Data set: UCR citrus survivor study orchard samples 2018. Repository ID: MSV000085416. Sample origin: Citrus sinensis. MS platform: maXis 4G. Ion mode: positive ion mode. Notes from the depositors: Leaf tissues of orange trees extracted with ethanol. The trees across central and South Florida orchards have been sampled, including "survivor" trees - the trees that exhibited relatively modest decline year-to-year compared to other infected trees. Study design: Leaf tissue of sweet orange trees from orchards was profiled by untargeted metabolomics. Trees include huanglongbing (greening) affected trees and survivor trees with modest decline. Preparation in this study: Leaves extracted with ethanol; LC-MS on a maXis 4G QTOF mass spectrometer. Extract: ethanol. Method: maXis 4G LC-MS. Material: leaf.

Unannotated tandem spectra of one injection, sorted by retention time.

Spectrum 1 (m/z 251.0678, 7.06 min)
M/Z | RelativeIntensity [%]
251.0672 | 100
195.0673 | 19
196.0686 | 11
193.0838 | 11
249.1130 | 10
147.0432 | 9
203.1756 | 8
232.1007 | 7
220.1133 | 7
238.0899 | 7

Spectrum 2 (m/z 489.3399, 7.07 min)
M/Z | RelativeIntensity [%]
489.3395 | 100
265.0835 | 44
259.0951 | 27
189.0551 | 20
471.1821 | 11
251.0723 | 9
175.0372 | 8
272.0573 | 8
266.0883 | 8
203.0658 | 6

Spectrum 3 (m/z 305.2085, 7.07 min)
M/Z | RelativeIntensity [%]
305.2083 | 100
290.0819 | 51
229.0923 | 24
282.0811 | 23
219.0585 | 19
97.9928 | 15
283.0741 | 14
290.0511 | 11
257.1524 | 10
213.1583 | 10

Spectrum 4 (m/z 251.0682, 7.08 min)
M/Z | RelativeIntensity [%]
251.0670 | 100
195.0626 | 14
116.0500 | 12
145.1037 | 12
181.0473 | 12
173.0594 | 11
207.0933 | 10
83.0837 | 10
214.9928 | 9
149.1313 | 9

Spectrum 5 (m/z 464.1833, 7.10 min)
M/Z | RelativeIntensity [%]
265.0844 | 100
464.1838 | 61
222.0895 | 17
266.0876 | 12
223.0963 | 2
267.0867 | 2
283.0952 | 2
155.0082 | 1
223.0725 | 1

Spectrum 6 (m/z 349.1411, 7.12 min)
M/Z | RelativeIntensity [%]
349.1429 | 100
177.0723 | 15
176.0683 | 14
176.0403 | 5
244.1237 | 5
347.3348 | 4
229.0811 | 4
156.0968 | 4
347.2115 | 4
216.0268 | 3

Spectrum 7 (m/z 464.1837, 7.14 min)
M/Z | RelativeIntensity [%]
464.1841 | 100
265.0833 | 90
222.0878 | 26
266.0851 | 17
382.1060 | 6
155.0105 | 6
395.0995 | 4
407.1227 | 4
223.0902 | 3
240.1030 | 3

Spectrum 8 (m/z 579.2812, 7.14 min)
M/Z | RelativeIntensity [%]
579.2833 | 100
349.1405 | 85
353.2675 | 72
577.3920 | 58
354.2693 | 21
350.1471 | 12
229.0836 | 10
341.0473 | 10
577.2766 | 9
193.0858 | 9

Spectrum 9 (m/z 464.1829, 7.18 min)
M/Z | RelativeIntensity [%]
464.1848 | 100
265.0839 | 93
222.0893 | 18
266.0877 | 14
223.0911 | 3
240.0995 | 3
457.1961 | 2
213.1642 | 2
141.0201 | 2
383.1129 | 2

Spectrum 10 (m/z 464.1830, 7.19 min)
M/Z | RelativeIntensity [%]
265.0840 | 100
464.1840 | 85
266.0875 | 16
222.0892 | 12
457.1880 | 9
141.0224 | 5
403.2192 | 5
337.1093 | 5
85.0990 | 5
401.1256 | 4

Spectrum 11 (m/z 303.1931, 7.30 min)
M/Z | RelativeIntensity [%]
303.1943 | 100
301.1805 | 17
272.0708 | 7
135.0805 | 4
188.1519 | 4
259.0934 | 4
251.0679 | 4
290.0767 | 4
281.0762 | 4
281.0995 | 4

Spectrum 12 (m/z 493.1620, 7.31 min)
M/Z | RelativeIntensity [%]
493.1638 | 100
265.0863 | 28
236.1488 | 17
104.1077 | 16
184.0712 | 12
267.1030 | 12
251.0682 | 9
266.0912 | 8
395.1141 | 8
259.0970 | 7

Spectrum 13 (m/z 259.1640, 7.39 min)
M/Z | RelativeIntensity [%]
259.1638 | 100
229.1094 | 28
227.1291 | 8
205.1034 | 7
217.1063 | 6
201.1059 | 6
244.1363 | 4
189.1036 | 3
230.1118 | 3
202.0792 | 3

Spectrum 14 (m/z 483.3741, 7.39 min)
M/Z | RelativeIntensity [%]
483.3736 | 100
149.0359 | 34
335.3460 | 13
357.3315 | 4
95.1098 | 4
336.3484 | 4
81.0915 | 3
167.0503 | 2
189.1021 | 2
93.0919 | 2

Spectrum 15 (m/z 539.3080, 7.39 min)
M/Z | RelativeIntensity [%]
539.3084 | 100
281.1539 | 55
267.1334 | 46
295.1706 | 19
321.1969 | 18
282.1649 | 17
283.3000 | 12
299.1672 | 11
537.4786 | 10
259.1654 | 10

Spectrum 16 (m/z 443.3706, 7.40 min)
M/Z | RelativeIntensity [%]
183.0901 | 100
155.0502 | 66
261.2904 | 16
121.1284 | 12
99.0098 | 11
95.1093 | 9
441.3167 | 9
109.1281 | 8
205.2558 | 7
403.3121 | 7

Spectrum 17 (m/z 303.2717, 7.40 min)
M/Z | RelativeIntensity [%]
303.2714 | 100
290.1631 | 22
281.1454 | 15
242.2138 | 14
272.1525 | 14
265.1501 | 12
259.1609 | 11
133.1191 | 10
109.1260 | 9
245.1743 | 9

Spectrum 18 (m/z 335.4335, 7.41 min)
M/Z | RelativeIntensity [%]
95.1340 | 100
81.1126 | 62
93.1186 | 48
79.0949 | 34
107.1414 | 22
121.1630 | 18
133.1711 | 18
119.1491 | 11
147.1913 | 11
91.1012 | 10

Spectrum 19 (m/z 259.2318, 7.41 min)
M/Z | RelativeIntensity [%]
259.2320 | 100
229.1693 | 25
227.1884 | 11
217.1623 | 7
205.1572 | 6
189.1519 | 5
201.1601 | 5
230.1749 | 3
244.1982 | 3
217.1989 | 3

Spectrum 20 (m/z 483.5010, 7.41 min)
M/Z | RelativeIntensity [%]
483.5011 | 100
149.0750 | 34
189.1529 | 7
81.1119 | 4
357.4272 | 3
167.0956 | 3
131.1528 | 2
93.1172 | 2
107.1399 | 2
105.1277 | 1

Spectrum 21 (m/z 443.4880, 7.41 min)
M/Z | RelativeIntensity [%]
183.1373 | 100
155.0908 | 51
115.1351 | 25
443.4833 | 19
183.1104 | 14
184.1405 | 12
99.0352 | 12
107.1404 | 11
105.1251 | 10
441.4373 | 10

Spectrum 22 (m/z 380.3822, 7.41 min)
M/Z | RelativeIntensity [%]
380.3813 | 100
256.2665 | 76
226.2046 | 29
224.2228 | 14
257.2703 | 13
313.3073 | 8
278.2583 | 4
225.2251 | 4
227.2074 | 3
209.1918 | 3

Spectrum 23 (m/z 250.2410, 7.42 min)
M/Z | RelativeIntensity [%]
118.9823 | 100
137.0023 | 85
201.0871 | 80
219.1070 | 63
155.0235 | 63
183.0709 | 62
165.0495 | 62
211.0795 | 48
236.2166 | 46
173.0426 | 25

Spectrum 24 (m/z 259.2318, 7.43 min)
M/Z | RelativeIntensity [%]
259.2318 | 100
229.1691 | 25
227.1877 | 11
205.1560 | 6
189.1540 | 5
244.2013 | 5
217.1639 | 4
201.1591 | 3
213.1658 | 3
243.1910 | 3

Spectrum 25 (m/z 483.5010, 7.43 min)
M/Z | RelativeIntensity [%]
483.5022 | 100
149.0749 | 33
81.1117 | 4
93.1188 | 3
357.4339 | 3
189.1535 | 3
251.2000 | 2
259.2333 | 2
223.1498 | 2
107.1411 | 2

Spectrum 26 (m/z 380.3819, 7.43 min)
M/Z | RelativeIntensity [%]
380.3832 | 100
256.2676 | 72
226.2047 | 13
257.2721 | 10
224.2225 | 10
313.3076 | 7
241.2350 | 6
225.2275 | 5
176.1618 | 5
257.2161 | 5

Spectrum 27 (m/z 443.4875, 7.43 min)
M/Z | RelativeIntensity [%]
183.1374 | 100
155.0895 | 52
121.0925 | 16
121.1628 | 13
441.4776 | 13
278.2494 | 12
99.0366 | 11
122.0940 | 11
91.1040 | 9
150.1351 | 9

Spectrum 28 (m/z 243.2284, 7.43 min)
M/Z | RelativeIntensity [%]
243.2289 | 100
189.1532 | 79
131.1174 | 41
201.1572 | 23
175.1274 | 15
173.1522 | 10
155.1669 | 8
197.1616 | 7
187.1404 | 7
187.1696 | 6

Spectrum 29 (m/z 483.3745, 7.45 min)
M/Z | RelativeIntensity [%]
483.3746 | 100
149.0369 | 30
335.3450 | 13
336.3514 | 4
357.3379 | 3
81.0913 | 3
95.1092 | 2
93.0938 | 2
223.0926 | 2
259.1603 | 2

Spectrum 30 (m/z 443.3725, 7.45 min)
M/Z | RelativeIntensity [%]
183.0896 | 100
155.0508 | 28
99.0091 | 19
163.9398 | 18
183.1277 | 13
403.2948 | 12
121.0579 | 12
119.1208 | 11
89.0831 | 11
177.2054 | 10
